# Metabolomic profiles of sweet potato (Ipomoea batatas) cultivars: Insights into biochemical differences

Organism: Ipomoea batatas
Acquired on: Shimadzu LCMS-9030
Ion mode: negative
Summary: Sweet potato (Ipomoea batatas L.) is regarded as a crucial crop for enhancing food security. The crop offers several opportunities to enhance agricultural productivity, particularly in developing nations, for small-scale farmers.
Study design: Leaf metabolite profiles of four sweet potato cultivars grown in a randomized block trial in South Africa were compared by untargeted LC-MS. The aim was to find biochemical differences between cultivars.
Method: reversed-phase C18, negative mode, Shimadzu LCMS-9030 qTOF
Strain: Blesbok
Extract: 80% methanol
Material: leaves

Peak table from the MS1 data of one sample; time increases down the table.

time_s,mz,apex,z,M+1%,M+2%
29,219.8450,1.0e3,-,-,-
30,162.8386,1.1e3,-,-,-
30,160.8417,1.1e3,-,-,-
30,226.9657,1.6e3,-,-,-
30,340.9469,1.5e3,1,32,-
30,275.9065,1.0e3,-,-,-
30,322.9419,2.0e3,-,-,-
30,380.9269,1.7e3,1,38,72
30,389.8875,1.5e3,-,-,-
30,458.8709,9.4e2,-,-,-
30,264.9275,2.4e3,1,29,-
30,494.9089,2.0e3,-,-,-
30,378.9090,1.4e3,-,-,-
30,496.9061,1.3e3,-,-,-
30,495.9096,1.3e3,-,-,-
30,377.9120,1.2e3,-,-,-
30,454.9264,1.1e3,-,-,-
30,234.9352,9.9e2,-,-,-
30,464.8946,9.1e2,-,-,-
31,262.9303,3.6e3,-,-,-
31,376.9108,1.8e3,-,-,-
31,418.8901,1.4e3,-,-,-
31,263.9312,1.2e3,-,-,-
31,587.9068,2.6e3,-,-,-
31,656.8826,1.5e3,-,-,-
31,654.8836,1.4e3,-,-,-
31,657.8824,1.1e3,-,-,-
31,330.9497,9.0e2,-,-,-
31,586.9055,3.5e3,-,-,-
31,588.9050,3.2e3,1,55,42
31,543.9007,2.4e3,-,-,-
31,628.8861,2.1e3,-,-,-
31,626.8884,2.0e3,-,-,-
31,760.8756,1.9e3,1,57,47
31,902.8505,1.7e3,1,85,68
31,788.8694,1.7e3,-,-,-
31,544.8998,1.7e3,-,-,-
31,629.8864,1.5e3,-,-,-
31,630.8860,1.5e3,1,43,-
31,644.8965,1.4e3,-,-,-
31,702.8856,1.3e3,1,49,-
31,646.8954,1.2e3,-,-,-
31,786.8700,1.1e3,-,-,-
31,674.8912,1.1e3,-,-,-
31,701.8889,1.0e3,-,-,-
31,403.9202,9.1e2,-,-,-
31,541.9034,3.7e3,-,-,-
31,513.9067,3.1e3,-,-,-
31,560.9097,2.1e3,1,50,34
31,361.9445,2.0e3,-,-,-
31,627.8890,1.8e3,-,-,-
31,873.8555,1.6e3,-,-,-
31,758.8775,1.5e3,-,-,-
31,988.8321,1.4e3,1,75,-
31,846.8594,1.3e3,-,-,-
31,787.8713,1.3e3,-,-,-
31,655.8846,1.2e3,-,-,-
31,729.8808,1.1e3,-,-,-
31,901.8498,1.1e3,-,-,-
31,960.8394,1.1e3,-,-,-
31,816.8671,1.1e3,2,74,-
31,518.8973,9.4e2,-,-,-
32,874.8541,1.9e3,1,66,54
32,759.8740,1.8e3,-,-,-
32,730.8819,1.7e3,1,75,83
32,844.8578,1.4e3,-,-,-
32,930.8407,1.3e3,1,81,-
32,987.8168,1.2e3,-,-,-
32,362.9413,1.1e3,-,-,-
32,402.9173,2.4e3,-,-,-
32,872.8361,1.5e3,-,-,-
32,391.9379,9.8e2,-,-,-
32,488.9030,9.0e2,-,-,-
32,672.8638,2.5e3,-,-,-
32,510.8821,2.2e3,-,-,-
32,644.8709,2.0e3,-,-,-
32,671.8646,2.0e3,-,-,-
32,643.8707,1.5e3,-,-,-
32,624.8629,9.2e2,-,-,-
32,470.9003,2.4e3,1,49,-
32,511.8823,1.4e3,-,-,-
32,288.9367,1.3e3,-,-,-
32,276.9560,3.4e3,-,-,-
32,396.9003,3.0e3,1,38,59
32,726.8107,1.8e3,-,-,-
32,512.8818,1.8e3,-,-,-
32,668.8434,1.6e3,1,57,-
32,526.8679,1.5e3,-,-,-
32,527.8690,1.3e3,-,-,-
32,590.8366,1.1e3,-,-,-
32,446.9044,9.7e2,-,-,-
33,638.8252,2.4e3,1,52,-
33,278.9155,2.1e3,1,31,34
33,560.8199,2.1e3,1,39,68
33,476.8583,2.0e3,1,36,71
33,641.8494,1.9e3,-,-,-
33,528.8661,1.7e3,-,-,-
33,676.7971,9.4e2,-,-,-
33,216.9691,9.1e2,-,-,-
33,356.9204,2.7e3,1,37,44
33,722.7849,1.8e3,-,-,-
33,644.7815,1.7e3,1,47,84
33,362.8778,1.5e3,-,-,-
33,130.9834,1.3e3,-,-,-
33,806.7463,1.0e3,-,-,-
33,115.9894,1.0e3,-,-,-
33,382.1358,2.7e3,-,-,-
33,608.8045,2.1e3,1,42,-
33,446.8396,1.8e3,-,-,-
33,248.8969,1.8e3,-,-,-
33,444.8796,1.3e3,-,-,-
33,692.7659,1.3e3,-,-,-
33,614.7622,1.3e3,-,-,-
33,448.8380,1.2e3,-,-,-
33,530.8013,1.1e3,-,-,-
33,361.0111,8.9e2,-,-,-
33,332.8598,1.5e3,-,-,-
33,514.8144,1.4e3,-,-,-
33,336.1297,1.3e3,-,-,-
33,430.8532,1.3e3,-,-,-
33,600.7759,1.2e3,-,-,-
33,432.8498,1.1e3,-,-,-
33,372.1074,1.1e3,-,-,-
33,494.8248,9.7e2,-,-,-
33,500.7844,9.1e2,-,-,-
33,316.8720,1.8e3,-,-,-
33,416.8208,1.5e3,-,-,-
33,401.0164,1.4e3,-,-,-
33,289.9492,1.2e3,-,-,-
33,148.9495,1.1e3,-,-,-
33,318.8705,9.9e2,-,-,-
33,598.7778,9.6e2,-,-,-
34,128.9591,2.6e3,-,-,-
34,400.8344,2.5e3,-,-,-
34,402.8320,1.6e3,-,-,-
34,232.9111,1.3e3,-,-,-
34,427.8533,1.3e3,-,-,-
34,296.8825,1.1e3,-,-,-
34,118.9301,1.1e3,-,-,-
34,484.7934,9.9e2,-,-,-
34,545.1142,1.7e3,-,-,-
34,343.8922,1.1e3,-,-,-
34,415.1462,3.6e3,-,-,-
34,535.0859,1.4e3,-,-,-
34,145.9494,1.4e3,-,-,-
34,175.9684,9.8e2,-,-,-
35,463.0450,1.6e3,-,-,-
35,220.0825,1.2e3,-,-,-
35,461.0477,3.3e3,-,-,-
35,162.9394,2.1e3,-,-,-
35,275.0174,1.5e3,-,-,-
35,488.0658,1.2e3,-,-,-
35,299.0984,2.6e3,-,-,-
35,253.0929,2.0e3,-,-,-
35,216.0359,1.2e3,-,-,-
35,525.0560,9.0e2,-,-,-
36,446.1529,1.8e3,-,-,-
36,454.1224,1.1e3,-,-,-
36,135.9205,9.8e2,-,-,-
36,113.0241,9.7e2,-,-,-
36,460.1659,9.2e2,-,-,-
36,289.0698,2.9e3,-,-,-
36,447.1368,2.1e3,-,-,-
36,367.1055,1.9e3,-,-,-
36,276.0336,1.5e3,-,-,-
36,264.9883,1.8e3,-,-,-
36,146.0455,1.6e3,-,-,-
36,607.1066,1.4e3,-,-,-
36,488.1627,1.2e3,-,-,-
36,491.1616,9.4e2,-,-,-
36,105.0189,9.1e2,-,-,-
36,191.1517,2.1e3,-,-,-
36,401.1305,2.0e3,-,-,-
36,445.1564,1.4e3,-,-,-
36,149.0452,1.2e3,-,-,-
36,395.0606,1.2e3,-,-,-
36,180.0593,1.1e3,-,-,-
37,191.4620,1.4e3,-,-,-
37,291.0670,1.0e3,-,-,-
37,451.0187,3.0e3,-,-,-
37,453.0163,2.2e3,-,-,-
37,480.0356,1.4e3,-,-,-
37,197.0219,9.3e2,-,-,-
37,507.1576,2.6e3,1,29,-
37,479.1452,2.0e3,-,-,-
37,316.0889,1.8e3,-,-,-
37,534.3065,1.5e3,-,-,-
37,536.1812,1.1e3,-,-,-
38,415.0420,1.7e3,-,-,-
38,254.0517,3.2e3,-,-,-
38,533.3098,3.5e3,-,-,-
38,478.0376,2.3e3,-,-,-
38,239.0771,1.8e3,-,-,-
38,191.4903,1.1e3,-,-,-
38,191.3986,9.8e2,-,-,-
39,551.9706,9.2e2,-,-,-
39,291.0491,1.5e3,-,-,-
39,549.1686,1.2e3,-,-,-
39,273.0382,1.1e3,-,-,-
39,533.1359,9.2e2,-,-,-
39,601.0719,9.2e2,-,-,-
39,365.0779,2.9e3,-,-,-
39,245.0431,2.2e3,-,-,-
39,226.9965,1.7e3,-,-,-
39,454.1133,1.3e3,-,-,-
39,707.0239,9.9e2,-,-,-
39,435.1259,2.3e3,-,-,-
39,601.1759,1.5e3,-,-,-
39,337.0783,1.2e3,-,-,-
39,390.1103,1.1e3,-,-,-
39,421.0397,2.8e3,1,23,25
39,475.1312,1.8e3,-,-,-
39,195.0504,1.8e3,-,-,-
39,134.0171,1.2e3,-,-,-
40,267.0722,1.3e3,-,-,-
40,454.1069,9.5e2,-,-,-
40,319.0533,9.1e2,-,-,-
40,379.1068,1.8e3,-,-,-
40,318.0585,1.7e3,-,-,-
40,191.1513,1.6e3,-,-,-
40,223.0457,1.0e3,-,-,-
40,191.2527,9.1e2,-,-,-
40,452.9642,1.4e3,-,-,-
40,513.0134,9.6e2,-,-,-
40,672.0435,9.0e2,-,-,-
40,363.0340,2.2e3,-,-,-
40,404.2205,1.9e3,-,-,-
40,259.0226,1.3e3,-,-,-
40,377.0492,1.1e3,-,-,-
40,241.0122,1.1e3,-,-,-
40,303.0489,1.1e3,-,-,-
40,142.9981,8.9e2,-,-,-
40,571.0928,2.0e3,-,-,-
40,496.9152,1.5e3,-,-,-
40,400.9539,1.0e3,-,-,-
40,237.0615,1.0e3,-,-,-
41,254.0153,1.6e3,-,-,-
41,326.9807,1.5e3,-,-,-
41,707.0181,1.3e3,-,-,-
41,191.3153,1.1e3,-,-,-
41,362.9972,1.9e3,-,-,-
41,145.0139,1.6e3,-,-,-
41,110.9849,1.4e3,-,-,-
42,415.0055,1.2e3,-,-,-
42,181.0714,1.8e3,-,-,-
42,289.0314,1.4e3,-,-,-
42,291.9715,9.7e2,-,-,-
42,329.9275,1.7e3,-,-,-
42,191.3626,1.1e3,-,-,-
43,547.0389,1.4e3,-,-,-
43,594.8845,1.3e3,-,-,-
43,112.0116,1.2e3,-,-,-
43,470.9590,1.0e3,-,-,-
43,364.9000,2.0e3,-,-,-
43,219.0145,1.2e3,-,-,-
43,462.8701,9.8e2,-,-,-
43,578.9017,1.0e3,-,-,-
43,556.9281,2.1e3,-,-,-
43,433.0033,2.0e3,-,-,-
44,326.9438,2.9e3,-,-,-
44,442.9750,1.8e3,-,-,-
44,423.0027,1.4e3,-,-,-
44,540.9453,1.2e3,-,-,-
44,101.0238,9.8e2,-,-,-
44,445.0078,9.6e2,-,-,-
44,550.9314,9.0e2,-,-,-
44,422.0068,1.7e3,-,-,-
44,417.0183,1.0e3,-,-,-
45,565.0487,1.3e3,-,-,-
45,473.9152,1.1e3,-,-,-
45,205.0353,3.4e3,-,-,-
45,281.0511,9.5e2,-,-,-
45,405.0201,2.0e3,-,-,-
45,134.0469,1.1e3,-,-,-
45,318.9714,1.0e3,-,-,-
45,440.0816,1.9e3,-,-,-
45,191.1186,1.3e3,-,-,-
46,191.1632,9.1e2,-,-,-
46,452.9774,1.4e3,-,-,-
46,129.0189,2.6e3,-,-,-
46,435.9587,1.2e3,-,-,-
46,191.1514,1.1e3,-,-,-
46,441.0772,1.3e3,-,-,-
47,221.0300,9.8e2,-,-,-
47,147.0296,1.7e3,-,-,-
47,371.8831,1.1e3,-,-,-
47,319.0548,1.1e3,-,-,-
47,432.1083,1.5e3,-,-,-
48,513.1151,2.9e3,-,-,-
48,319.0076,1.0e3,-,-,-
49,117.0190,9.2e2,-,-,-
49,337.0445,1.0e3,-,-,-
49,333.9633,9.4e2,-,-,-
50,388.1184,3.0e3,-,-,-
50,505.1418,1.6e3,-,-,-
51,484.0165,1.3e3,-,-,-
51,462.1555,1.2e3,-,-,-
51,467.0509,9.9e2,-,-,-
52,389.1189,9.5e2,-,-,-
53,133.0504,1.2e3,-,-,-
53,405.0642,1.1e3,-,-,-
53,415.1462,1.4e3,-,-,-
54,457.0682,2.0e3,-,-,-
54,545.1272,1.3e3,-,-,-
54,309.1189,2.7e3,-,-,-
54,297.0983,1.7e3,-,-,-
54,422.0945,1.5e3,-,-,-
55,449.0946,1.1e3,-,-,-
55,471.0773,1.5e3,-,-,-
55,301.0935,1.0e3,-,-,-
56,127.0031,1.0e3,-,-,-
56,355.1247,1.5e3,-,-,-
58,159.0297,3.7e3,-,-,-
58,501.1475,1.7e3,-,-,-
60,429.0891,2.3e3,-,-,-
61,282.0105,1.5e3,-,-,-
62,300.0213,1.4e3,-,-,-
62,378.0898,9.1e2,-,-,-
62,395.0680,1.1e3,-,-,-
63,311.0779,1.2e3,-,-,-
65,395.0293,2.8e3,-,-,-
65,374.0735,8.9e2,-,-,-
66,164.0719,1.8e3,-,-,-
66,273.0020,1.6e3,-,-,-
67,237.0439,1.1e3,-,-,-
69,325.1143,1.4e3,-,-,-
69,463.1104,1.7e3,-,-,-
69,315.0725,2.1e3,-,-,-
70,342.0916,1.4e3,-,-,-
70,343.1016,9.9e2,-,-,-
71,404.0844,1.0e3,-,-,-
72,473.1313,1.0e3,-,-,-
72,304.1517,9.0e2,-,-,-
74,504.1448,1.0e3,-,-,-
74,311.1350,1.0e3,-,-,-
75,503.1414,3.1e3,-,-,-
75,417.1996,1.9e3,-,-,-
76,420.1453,1.9e3,-,-,-
76,431.1180,1.2e3,-,-,-
76,299.0775,1.5e3,-,-,-
76,374.0737,1.4e3,-,-,-
77,347.0547,1.1e3,-,-,-
78,438.0653,1.0e3,-,-,-
80,218.1033,3.7e3,1,17,-
80,465.0662,2.5e3,-,-,-
80,353.4851,9.0e2,-,-,-
80,353.2982,1.7e3,-,-,-
81,391.0443,3.6e3,-,-,-
81,353.5388,9.5e2,-,-,-
81,353.7757,9.5e2,-,-,-
82,496.9981,9.4e2,-,-,-
82,353.4861,1.4e3,-,-,-
83,473.0400,2.9e3,-,-,-
83,353.3026,9.6e2,-,-,-
83,353.5652,1.3e3,-,-,-
83,433.0994,3.5e3,-,-,-
83,353.5860,1.2e3,-,-,-
83,495.9952,2.5e3,-,-,-
84,353.8641,9.1e2,-,-,-
84,353.2778,9.4e2,-,-,-
84,353.4285,1.4e3,-,-,-
84,353.7990,9.8e2,-,-,-
85,353.8285,1.3e3,-,-,-
85,354.1869,1.1e3,-,-,-
85,539.1181,9.0e2,-,-,-
86,353.7394,1.4e3,-,-,-
86,353.9505,1.1e3,-,-,-
86,356.0983,2.3e3,-,-,-
86,723.1787,1.7e3,-,-,-
86,329.0883,1.2e3,-,-,-
86,353.4157,1.0e3,-,-,-
87,353.6956,1.3e3,-,-,-
87,353.7999,1.1e3,-,-,-
87,353.9613,9.2e2,-,-,-
87,658.1577,1.2e3,-,-,-
87,353.6363,1.2e3,-,-,-
88,353.8966,8.9e2,-,-,-
88,745.1411,2.9e3,-,-,-
88,760.0964,1.8e3,-,-,-
88,761.1018,1.8e3,-,-,-
89,356.0983,2.3e3,-,-,-
89,203.0826,2.5e3,1,17,-
89,135.0448,1.1e3,-,-,-
89,354.3661,1.5e3,-,-,-
89,354.4337,9.8e2,-,-,-
89,746.1444,1.2e3,-,-,-
89,353.6365,1.2e3,-,-,-
89,354.4109,1.0e3,-,-,-
89,354.4839,9.6e2,-,-,-
90,178.9961,2.4e3,-,-,-
90,354.3022,2.2e3,-,-,-
90,437.0414,2.1e3,-,-,-
90,731.1710,1.9e3,-,-,-
90,353.8688,1.1e3,-,-,-
90,351.0731,1.7e3,-,-,-
90,353.7885,1.7e3,-,-,-
90,179.0349,1.6e3,-,-,-
90,354.2317,1.4e3,-,-,-
90,354.3446,1.3e3,-,-,-
90,715.1706,1.2e3,-,-,-
